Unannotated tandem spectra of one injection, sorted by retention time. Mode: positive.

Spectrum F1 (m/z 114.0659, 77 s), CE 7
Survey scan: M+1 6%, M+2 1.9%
114.066 : 100; 100.052 : 1

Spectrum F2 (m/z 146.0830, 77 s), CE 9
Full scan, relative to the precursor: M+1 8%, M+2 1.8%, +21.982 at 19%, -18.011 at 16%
146.080 : 100; 100.075 : 69; 101.080 : 6; 100.943 : 5; 108.042 : 4;
128.078 : 4; 128.027 : 3; 118.066 : 3; 104.071 : 3; 114.065 : 3

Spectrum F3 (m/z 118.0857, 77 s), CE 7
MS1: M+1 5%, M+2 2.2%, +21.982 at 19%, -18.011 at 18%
118.086 : 100; 101.020 : 2

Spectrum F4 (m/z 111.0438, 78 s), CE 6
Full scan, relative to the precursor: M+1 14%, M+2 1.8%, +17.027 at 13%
111.044 : 100; 111.080 : 6; 110.975 : 3; 110.059 : 3

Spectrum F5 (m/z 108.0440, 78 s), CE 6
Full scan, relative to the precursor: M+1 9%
108.044 : 100; 108.081 : 15; 107.049 : 8

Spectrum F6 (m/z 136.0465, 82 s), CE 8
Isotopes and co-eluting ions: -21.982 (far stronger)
136.048 : 100; 119.032 : 25; 105.068 : 24; 121.038 : 24; 119.044 : 16;
109.064 : 13; 118.991 : 11; 111.044 : 8; 116.995 : 5; 101.982 : 4

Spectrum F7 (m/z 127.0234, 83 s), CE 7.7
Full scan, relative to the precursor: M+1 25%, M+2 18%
127.024 : 100; 108.042 : 81; 110.060 : 53; 109.064 : 29; 112.074 : 25;
109.005 : 13; 108.962 : 8

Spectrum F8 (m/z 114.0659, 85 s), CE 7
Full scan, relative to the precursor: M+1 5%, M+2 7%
114.066 : 100; 114.107 : 1; 113.061 : 1

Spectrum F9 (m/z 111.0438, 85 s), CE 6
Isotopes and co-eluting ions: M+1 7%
111.044 : 100; 111.080 : 11; 110.059 : 10; 110.033 : 1; 111.103 : 1

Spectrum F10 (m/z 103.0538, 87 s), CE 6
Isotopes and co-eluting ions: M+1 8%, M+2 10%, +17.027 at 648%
103.054 : 100; 102.045 : 12; 103.004 : 10; 103.131 : 3; 102.090 : 2

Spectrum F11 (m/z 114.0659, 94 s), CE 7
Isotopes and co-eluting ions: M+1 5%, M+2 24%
114.065 : 100; 114.090 : 7; 113.058 : 6; 113.962 : 5

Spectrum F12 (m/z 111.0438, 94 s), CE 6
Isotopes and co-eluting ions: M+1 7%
111.044 : 100; 110.060 : 25; 111.081 : 7; 110.099 : 1

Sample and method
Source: Homo sapiens
Acquired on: Agilent 6550 QTOF
Run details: method: RPLC positive mode; material: follicular fluid; clinical group: unexplained infertility; fertility status: UI; sample source: Follicular fluid
Dataset: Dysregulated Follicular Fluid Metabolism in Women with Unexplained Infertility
